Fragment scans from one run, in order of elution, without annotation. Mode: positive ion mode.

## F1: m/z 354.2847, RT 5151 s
103.0335[100.00]
175.0417[56.25]
267.1830[3.83]
269.1303[3.40]
270.1650[2.91]
272.0678[2.53]
292.3087[2.01]
294.1226[5.98]
295.1347[5.19]
312.1713[2.76]
318.3669[3.72]
319.2965[2.02]
336.3660[25.98]
337.2583[33.64]

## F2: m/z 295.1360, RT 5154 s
123.0047[8.61]
125.0183[3.82]
133.1344[2.74]
137.0630[6.54]
149.1077[4.29]
159.1570[3.20]
165.0115[5.48]
177.0564[6.04]
179.0630[17.58]
181.0206[5.48]
182.9614[4.51]
193.1040[6.05]
197.0331[5.35]
207.1197[12.65]
209.1779[5.40]
212.9832[3.40]
217.1288[2.96]
219.2106[4.63]
220.9311[5.42]
223.1859[3.08]
225.1140[4.31]
234.1024[2.88]
235.0448[30.42]
236.0272[5.57]
237.1244[37.87]
238.1200[4.86]
239.1585[5.99]
249.1775[6.40]
251.1618[4.86]
253.2003[11.69]
259.2388[14.17]
266.1778[2.85]
267.2777[6.23]
276.2355[4.98]
277.1689[100.00]
278.1840[19.42]

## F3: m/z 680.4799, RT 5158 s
362.2296[6.67]
408.4124[7.37]
444.4016[9.05]
459.4893[6.72]
516.2665[11.39]
534.5800[9.24]
537.3879[7.22]
548.2209[6.67]
550.4584[9.77]
561.8868[7.54]
562.6445[6.56]
565.4842[9.75]
568.5605[6.88]
574.8837[12.32]
575.9108[7.80]
577.0901[6.21]
595.3082[26.28]
596.1144[10.68]
598.0793[16.65]
599.0386[20.13]
604.4346[6.13]
620.4299[43.44]
621.2252[7.71]
622.3487[29.50]
623.1194[9.05]
624.5922[27.85]
635.0877[7.19]
636.4295[6.98]
637.6764[13.49]
638.5119[10.06]
644.8354[9.65]
645.6761[13.17]
661.7858[16.52]
662.5303[100.00]
663.4650[53.72]
671.8602[10.82]

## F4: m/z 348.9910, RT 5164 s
81.0804[10.00]
89.1041[4.13]
123.1011[9.52]
165.0943[4.63]
177.0909[4.91]
179.0762[6.58]
191.1978[5.85]
203.2552[4.79]
209.1817[5.06]
221.2231[7.78]
239.1753[6.18]
243.1077[6.14]
247.0937[7.47]
261.1522[10.15]
263.2181[4.06]
264.1078[4.19]
265.1485[6.02]
266.9435[29.81]
273.1548[4.58]
275.1924[5.46]
277.2307[6.18]
285.2489[4.49]
288.1693[9.08]
289.1931[42.72]
290.2536[9.53]
291.1599[20.31]
292.2062[4.15]
303.3486[5.44]
305.3513[12.31]
307.0958[16.39]
313.3416[12.07]
330.2935[9.24]
331.2574[100.00]
332.2617[9.50]
340.4079[16.74]
341.1623[5.00]

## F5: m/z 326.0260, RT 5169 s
98.9841[11.45]
163.0344[2.98]
174.9928[3.48]
183.0236[2.16]
223.9951[25.34]
224.9794[55.86]
233.0370[3.99]
245.1501[2.55]
249.9747[11.34]
251.0483[2.07]
266.0060[9.64]
266.9871[100.00]
267.0114[20.97]
267.9937[5.75]

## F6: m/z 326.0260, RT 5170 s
121.0527[2.04]
123.0438[3.24]
133.0816[8.64]
136.9841[7.50]
164.0665[2.67]
175.0846[3.33]
177.2176[4.63]
179.0181[2.05]
181.0058[2.11]
183.0318[4.72]
195.1606[2.82]
197.0997[9.89]
213.1291[2.03]
221.1074[3.03]
237.2217[2.19]
239.2311[2.38]
242.0137[2.33]
245.0345[9.66]
249.2737[2.76]
250.9686[29.10]
253.1949[8.28]
264.1530[2.96]
265.1617[3.60]
266.0440[3.74]
266.9955[100.00]
268.0543[6.96]
269.1116[7.03]
281.3091[2.03]
283.2139[2.35]
284.9586[4.87]
291.3063[4.79]
308.2293[7.06]
309.2888[26.12]
310.1811[4.19]

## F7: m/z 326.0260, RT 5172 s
123.1135[2.30]
181.1004[3.51]
193.1709[3.64]
207.0802[2.64]
208.0750[2.33]
209.1255[2.19]
241.1268[5.00]
243.9471[3.33]
251.0808[2.90]
252.1329[3.55]
263.2181[3.75]
264.1454[3.03]
265.0722[9.67]
265.9715[100.00]
267.0662[24.67]
268.1932[8.03]
283.1477[3.94]
284.1748[5.73]
289.3305[4.74]
290.3293[6.39]
293.2227[2.07]
298.3242[3.02]
307.1924[34.89]
308.2858[38.26]
309.1778[11.79]

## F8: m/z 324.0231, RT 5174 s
125.0841[5.20]
127.0474[4.37]
139.0066[7.06]
151.1060[7.00]
167.0520[4.69]
178.9703[14.95]
180.0755[18.44]
181.1130[5.09]
184.9888[6.07]
187.0532[4.36]
193.0379[4.93]
195.1489[5.09]
207.2500[6.44]
221.0651[5.60]
235.1606[8.97]
236.1768[11.38]
239.0734[24.92]
249.0369[6.37]
250.0835[7.79]
251.2057[9.44]
261.2052[10.44]
263.9537[100.00]
264.9871[65.49]
266.1107[28.14]
267.1318[7.14]
268.2073[7.48]
278.3449[6.35]
279.1374[14.52]
281.1583[5.29]
282.0381[8.65]
282.8604[7.86]
288.2743[10.07]
289.2276[6.90]
305.2447[53.02]
306.1846[95.65]
307.1653[41.82]

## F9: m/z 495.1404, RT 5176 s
259.0651[100.00]
383.1413[8.67]
439.2034[37.26]

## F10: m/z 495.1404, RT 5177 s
259.0662[100.00]
383.2576[5.23]
410.2586[3.62]
413.1330[6.04]
434.7213[4.91]
435.4649[9.57]
437.2544[6.24]
439.2560[65.09]
451.5115[2.32]
452.7805[3.51]
459.2666[2.23]
476.4521[6.76]
477.4599[16.24]

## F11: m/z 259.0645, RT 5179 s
129.0818[2.94]
154.0385[2.70]
156.9996[38.35]
158.0392[2.62]
159.0914[2.63]
161.0823[2.28]
163.0914[3.11]
168.8890[3.39]
171.1436[7.07]
172.0734[2.28]
173.0346[4.95]
174.0529[3.59]
175.0592[2.56]
176.0650[2.03]
177.1846[8.10]
185.0523[8.95]
188.1280[4.41]
190.1854[4.42]
197.1222[3.20]
198.1010[4.81]
199.1512[19.56]
200.1486[2.46]
201.1636[7.21]
203.0257[3.46]
213.2467[6.63]
214.9561[17.98]
216.2109[5.03]
216.9493[100.00]
225.0227[2.44]
227.2721[2.44]
231.0790[10.82]
240.1607[12.49]
241.0863[71.88]
242.2576[28.76]
244.9565[2.53]

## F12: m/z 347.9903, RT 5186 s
81.0912[10.34]
139.0274[6.07]
163.9509[9.45]
178.1304[5.54]
184.0095[6.69]
190.0535[8.58]
192.2456[7.87]
208.0151[7.64]
209.1831[7.19]
217.2024[11.45]
219.0912[9.28]
221.0870[6.81]
223.1305[8.01]
225.1505[10.02]
232.1655[8.36]
233.0470[7.03]
237.1005[8.32]
243.8703[9.92]
245.2796[7.57]
248.1391[6.52]
259.1495[16.87]
260.0294[8.95]
262.9168[27.04]
266.9627[7.77]
273.3445[10.94]
274.1724[7.38]
288.1079[90.14]
289.1374[7.19]
290.1974[30.40]
291.1023[6.93]
302.2535[7.42]
305.1451[14.10]
306.3208[36.59]
320.1631[8.64]
330.3816[100.00]
331.3346[8.92]

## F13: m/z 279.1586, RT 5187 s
109.1004[22.18]
126.0994[14.64]
137.1341[17.53]
149.0234[100.00]
236.1616[17.11]
243.2124[24.52]
261.1811[37.48]
261.2205[40.40]

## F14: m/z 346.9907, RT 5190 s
93.0994[17.70]
104.9924[100.00]
108.9222[18.87]
121.1014[28.99]
184.9851[26.72]
189.0472[20.72]
286.9817[23.88]
329.1709[22.11]

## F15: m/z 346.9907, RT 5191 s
81.0083[7.53]
109.0743[9.95]
123.0953[9.78]
151.0320[14.81]
163.0969[9.32]
164.1260[8.94]
169.1046[7.63]
177.1142[12.26]
186.9740[47.87]
189.1602[21.19]
191.2000[20.79]
193.2378[8.16]
203.1204[9.99]
219.1953[9.51]
233.2392[13.06]
235.0275[11.61]
242.0174[12.51]
259.3136[16.08]
261.9896[24.76]
263.3152[16.91]
265.0949[51.29]
273.3006[26.50]
277.3396[10.01]
287.2205[66.49]
288.2289[20.41]
289.2428[19.32]
302.2177[14.01]
303.2981[39.13]
304.0928[7.39]
305.0480[34.54]
311.2733[18.90]
317.3199[7.42]
319.3600[6.93]
328.2811[29.82]
329.2566[100.00]
330.2739[30.94]

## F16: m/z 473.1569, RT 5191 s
95.0847[5.75]
103.0755[8.42]
104.9924[5.41]
106.9444[5.20]
116.9684[7.62]
145.8789[3.90]
181.0829[4.56]
195.0364[89.02]
195.0957[5.08]
237.0830[56.52]
244.9576[5.18]
296.9433[8.58]
332.1781[6.41]
361.1573[42.53]
385.2230[4.84]
415.3590[4.38]
417.2195[100.00]
422.8292[4.25]

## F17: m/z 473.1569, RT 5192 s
177.0673[2.19]
194.9492[7.58]
213.1674[2.05]
237.0324[100.00]
287.1050[3.34]
319.3186[2.92]
325.1989[3.05]
333.1425[2.14]
341.2822[3.40]
353.3840[2.24]
357.2664[2.39]
361.2222[5.56]
367.2212[3.22]
369.1288[2.03]
384.2589[2.31]
385.2157[5.11]
387.1544[2.06]
388.0770[8.25]
389.0063[4.07]
391.0861[10.53]
392.0631[3.43]
397.1580[2.67]
399.3381[4.27]
411.4352[2.18]
412.3246[3.56]
413.2439[15.27]
415.2717[11.51]
417.1787[81.05]
427.4872[2.07]
431.1456[5.01]
431.9545[2.03]
437.2263[3.69]
454.4688[8.64]
455.3726[31.35]
456.3058[10.83]

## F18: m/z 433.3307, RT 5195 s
85.0030[28.05]
99.0281[14.89]
127.0087[48.05]
140.9976[45.26]
148.9799[12.65]
210.9885[5.71]
238.9456[13.84]
268.9467[85.06]
270.0858[7.90]
275.0008[57.42]
289.1238[44.31]
293.1602[23.01]
307.1667[15.71]
319.0164[7.07]
320.8605[64.99]
321.9318[6.15]
322.9414[42.02]
333.3997[7.60]
348.0468[7.17]
349.0998[9.22]
351.0274[12.78]
352.0865[5.73]
372.2401[5.65]
373.2065[21.83]
374.0858[8.92]
375.1285[33.72]
377.3847[8.49]
387.3163[7.11]
389.3820[13.45]
390.2415[6.27]
391.3317[8.36]
397.3270[6.45]
415.4268[93.51]
416.3788[34.30]
424.6695[5.57]
433.3369[100.00]

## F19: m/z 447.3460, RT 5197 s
85.0258[22.89]
99.0683[20.50]
141.0520[79.44]
148.9399[8.84]
287.3195[2.09]
289.1081[100.00]
307.1788[34.28]
387.1885[3.83]
429.3914[6.65]
431.1350[2.94]

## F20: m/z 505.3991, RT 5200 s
151.0175[3.53]
293.2903[3.68]
307.2079[4.33]
321.2617[3.21]
325.2704[3.58]
337.3467[3.10]
341.0748[4.09]
342.3655[3.00]
361.1923[3.99]
377.2610[3.76]
389.3839[3.80]
391.3526[5.44]
399.2573[4.59]
403.4920[4.49]
417.4840[6.68]
419.6715[6.10]
420.3150[9.16]
421.1516[9.57]
423.1235[21.50]
424.0312[5.80]
431.1654[5.02]
443.4955[9.78]
445.3945[28.73]
446.4387[6.68]
447.3405[26.45]
448.4785[4.03]
461.5080[5.32]
462.4401[4.23]
463.4454[4.96]
464.4640[3.44]
469.4430[7.23]
478.1741[2.80]
487.4591[100.00]
488.4223[33.55]
489.1128[5.85]
497.1584[40.21]

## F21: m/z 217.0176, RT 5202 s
59.0764[3.54]
89.0194[3.30]
114.0409[5.13]
128.9377[5.00]
155.0795[25.02]
157.0503[100.00]
158.0472[4.96]
159.2051[3.27]
161.0197[5.54]
173.0630[35.03]
174.0937[2.69]
175.1512[7.17]
176.0752[4.69]
189.1416[5.63]
198.1944[4.25]
199.1232[50.29]
200.1738[7.78]

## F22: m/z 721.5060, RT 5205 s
99.9463[4.36]
132.9768[4.27]
136.0405[5.79]
153.8403[4.47]
172.0440[5.37]
184.0735[100.00]
185.0769[10.42]
192.0019[4.31]
196.9857[4.97]
400.9955[9.79]
465.1099[6.11]
470.7877[6.37]
563.3920[5.35]

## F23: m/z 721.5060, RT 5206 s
184.0245[45.58]
261.0502[8.70]
409.2227[8.78]
421.3574[12.71]
469.3182[9.86]
485.4441[11.43]
540.2686[8.65]
551.4725[10.98]
555.2349[9.18]
580.6855[13.01]
582.5038[8.96]
591.4620[9.54]
593.4965[8.79]
601.9584[11.25]
603.3531[14.32]
605.5382[9.13]
633.5590[27.35]
634.8963[8.84]
635.8851[18.79]
636.5319[49.16]
637.3612[11.06]
639.3442[29.27]
640.2637[23.00]
647.4503[9.79]
661.3337[100.00]
662.4378[18.18]
663.4973[36.06]
675.7942[9.01]
677.4121[9.22]
679.5946[10.05]
685.6915[26.37]
686.6843[13.35]
702.8787[43.63]
703.7269[74.60]
704.4610[31.33]
705.7606[14.29]

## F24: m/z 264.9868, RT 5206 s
221.9930[7.15]
222.9771[100.00]
223.9786[34.03]
224.9792[6.13]
247.2425[4.48]
247.9722[2.66]
264.9872[79.05]

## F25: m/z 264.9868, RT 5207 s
82.9574[4.55]
95.1131[4.27]
109.0982[9.69]
111.0844[3.96]
121.0928[2.93]
123.1210[3.77]
124.9608[3.10]
135.1251[6.05]
137.1152[5.49]
139.0914[2.39]
149.1944[5.51]
151.1388[3.79]
163.1913[5.56]
177.1609[4.91]
181.0862[3.05]
191.1889[5.85]
201.1311[3.37]
204.1391[5.02]
205.2488[6.97]
206.2518[2.38]
207.1522[6.76]
209.1908[2.44]
219.1851[10.83]
223.1666[5.84]
229.1227[6.93]
237.2463[2.46]
246.2263[10.02]
247.2483[100.00]
248.1190[3.58]

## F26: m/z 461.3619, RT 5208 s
90.1027[6.29]
90.9857[6.54]
97.0999[6.84]
112.0066[5.51]
149.0235[100.00]
181.0837[8.22]
184.2292[5.53]
222.9812[6.59]
228.0307[5.82]
255.1170[8.37]
329.1916[8.09]
388.0421[6.09]
461.3551[64.06]

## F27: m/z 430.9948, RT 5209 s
98.9840[100.00]
104.9922[40.92]
107.0681[2.27]
149.0451[3.89]
183.8800[2.35]
184.9885[3.94]
192.8819[2.81]
208.9532[15.83]
210.9498[5.22]
289.9944[2.28]
311.2946[72.66]
312.2978[13.51]
316.9260[4.27]
333.1081[2.79]
342.0092[2.76]
343.0172[5.22]
373.1930[2.60]

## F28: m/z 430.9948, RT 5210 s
104.9798[17.57]
208.9493[24.65]
210.9952[6.81]
237.1151[17.54]
267.0269[3.83]
268.9624[6.58]
291.2220[3.95]
298.1637[4.30]
307.2949[4.36]
311.2959[62.16]
312.3070[11.67]
315.2323[3.61]
318.9715[50.68]
320.2737[8.40]
320.9295[100.00]
329.3987[4.44]
341.1081[5.50]
342.1990[4.05]
343.0970[18.48]
346.1540[8.45]
349.0892[36.18]
357.2669[4.10]
369.4449[5.94]
370.2343[5.88]
371.2379[20.72]
372.1105[9.30]
373.1481[22.24]
375.3546[3.87]
387.2836[7.98]
388.2653[4.26]
389.2308[8.45]
395.4482[3.70]
406.0844[3.57]
412.3677[20.06]
413.3288[53.32]
414.3051[6.07]

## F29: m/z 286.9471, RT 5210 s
104.9922[100.00]
177.0676[19.13]
205.0455[4.20]

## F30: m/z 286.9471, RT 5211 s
104.9269[100.00]
137.0371[4.21]
155.0595[9.50]
176.9282[4.44]
184.0403[4.44]
185.1062[3.38]
199.0811[6.16]
205.0657[17.85]
209.1443[2.73]
213.0566[2.67]
219.0310[2.10]
223.0823[3.43]
226.1638[6.20]
227.0471[16.47]
228.9605[16.83]
230.1408[2.39]
231.2183[3.80]
241.1462[3.94]
243.0573[7.47]
244.0998[6.51]
244.9622[8.86]
252.0200[2.50]
259.2094[3.90]
268.2746[4.71]
269.1580[19.52]
270.1805[7.47]

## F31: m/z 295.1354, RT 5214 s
97.1234[2.73]
99.0504[2.53]
109.0385[2.67]
115.0667[3.81]
123.0781[5.32]
124.9844[3.14]
149.1429[4.69]
157.0379[2.73]
169.1450[2.74]
177.0479[3.20]
179.1328[10.42]
181.0921[4.30]
193.1247[4.09]
195.1715[2.70]
196.1533[2.35]
207.1408[7.24]
209.2302[3.35]
219.2610[2.63]
221.1449[10.39]
222.0668[2.13]
223.1299[3.16]
231.2804[3.02]
233.2434[4.81]
234.2470[3.68]
235.1960[22.28]
237.1999[27.76]
239.1707[8.02]
240.0788[2.26]
249.1998[6.42]
251.1859[3.65]
252.2451[4.77]
253.0936[7.40]
259.2602[11.21]
263.1443[3.32]
267.2787[4.09]
277.1789[100.00]

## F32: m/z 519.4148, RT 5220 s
179.1559[4.50]
195.1898[5.16]
261.1659[5.76]
283.1606[5.98]
319.2533[5.90]
335.1092[4.53]
345.3919[4.43]
361.2862[4.17]
375.0497[4.62]
377.2788[4.40]
381.2466[4.18]
387.2869[4.26]
391.1850[4.25]
401.3694[6.97]
402.2224[4.32]
403.2415[5.93]
407.4808[5.17]
415.4316[4.81]
423.5085[6.13]
431.4710[12.70]
434.1099[14.83]
435.2733[12.66]
437.2408[18.78]
445.3771[11.00]
455.7038[5.68]
457.3225[9.68]
459.3340[38.31]
461.3773[28.81]
473.4935[5.67]
474.5156[5.53]
475.5520[7.98]
477.0839[12.04]
483.4986[9.54]
489.5889[8.55]
501.4559[100.00]
502.3939[27.69]

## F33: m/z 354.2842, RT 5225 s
103.0039[100.00]
123.0431[2.20]
175.0301[64.60]
267.0814[4.97]
269.1058[2.69]
270.1033[4.44]
272.0548[5.59]
283.3066[2.08]
292.2701[3.64]
294.0844[6.14]
295.1177[4.72]
296.2223[3.20]
308.3584[2.82]
319.3525[3.69]
336.2310[24.80]
337.2476[33.28]

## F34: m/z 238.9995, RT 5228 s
116.9681[35.84]
117.9713[15.20]
134.9786[3.28]
138.0005[11.69]
162.0006[5.98]
179.0272[19.92]
180.9953[8.48]
182.1543[3.87]
195.0363[47.75]
196.0397[100.00]
197.0409[20.78]
239.0004[29.03]

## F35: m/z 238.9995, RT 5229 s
133.0743[2.52]
177.0014[3.57]
178.0605[4.84]
178.9934[54.88]
181.1338[4.40]
182.1278[7.54]
193.0661[4.59]
194.9955[44.29]
195.9994[100.00]
197.0021[34.69]
220.1936[2.70]
221.1784[25.39]
222.1705[5.32]

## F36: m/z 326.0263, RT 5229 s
98.9840[13.62]
153.0701[2.10]
163.0343[3.63]
174.9924[2.91]
197.0792[3.25]
223.9948[24.67]
224.9793[58.59]
233.0364[4.38]
249.9745[12.31]
253.1412[2.06]
266.0058[11.13]
266.9869[100.00]
267.0111[23.89]
267.9938[7.60]

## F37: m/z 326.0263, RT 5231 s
121.1023[2.28]
123.0121[4.29]
133.0517[5.87]
137.0404[4.68]
174.9701[2.64]
177.0443[6.16]
183.0715[2.66]
195.2266[2.90]
197.0804[9.95]
209.1692[2.66]
221.0698[2.32]
245.0616[12.83]
249.1982[2.45]
250.9839[29.83]
253.2239[5.72]
255.1490[2.15]
265.3156[2.01]
266.0956[6.75]
266.9859[100.00]
267.9122[6.30]
269.2178[7.03]
285.2237[8.59]
308.2181[6.14]
309.2067[28.17]
310.2864[5.03]
318.6533[3.21]

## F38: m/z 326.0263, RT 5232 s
163.1375[3.10]
181.1073[4.02]
182.0765[2.12]
187.1721[2.02]
193.0664[4.24]
208.0648[2.37]
210.1324[2.42]
237.2267[2.55]
238.1973[3.77]
241.0839[2.95]
249.2576[3.16]
253.0182[3.69]
263.2776[3.14]
264.2402[3.81]
265.1569[10.66]
266.0011[100.00]
267.0528[26.68]
268.1993[5.43]
280.3384[5.71]
281.2365[3.09]
284.1989[4.90]
289.3181[3.33]
291.2252[2.33]
307.2357[26.25]
308.2211[32.32]
309.2020[11.10]

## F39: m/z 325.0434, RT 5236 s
123.0910[3.68]
135.1328[2.46]
137.1485[3.18]
139.0917[2.52]
163.1360[2.33]
181.1584[7.26]
185.0826[2.63]
193.1240[8.53]
196.1624[2.55]
207.2027[2.70]
211.1555[2.68]
219.1511[3.66]
222.2179[2.48]
223.1792[2.34]
235.2525[3.41]
237.1293[9.27]
242.9745[10.05]
247.2275[3.67]
250.2235[3.19]
251.1604[6.04]
253.1842[3.14]
261.2792[2.80]
263.2173[2.99]
264.1542[7.39]
265.0412[100.00]
265.9952[36.84]
267.0525[34.30]
269.2086[2.62]
279.2789[4.67]
280.9262[8.49]
283.3246[5.87]
289.2294[12.72]
290.2395[2.82]
293.2542[3.23]
306.2997[11.29]
307.2655[78.08]

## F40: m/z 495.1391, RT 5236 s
259.0651[100.00]
383.1414[10.31]
439.2035[36.89]

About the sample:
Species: Homo sapiens
Instrument: LTQ Orbitrap Velos
Study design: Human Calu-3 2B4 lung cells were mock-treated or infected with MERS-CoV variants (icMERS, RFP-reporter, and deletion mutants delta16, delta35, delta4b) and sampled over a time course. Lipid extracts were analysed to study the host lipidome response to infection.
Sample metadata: method: lipidomics, positive mode; material: Calu-3 2B4 cells; time: 7 hours; treatment: MERS-CoV delta16 mutant infection
Data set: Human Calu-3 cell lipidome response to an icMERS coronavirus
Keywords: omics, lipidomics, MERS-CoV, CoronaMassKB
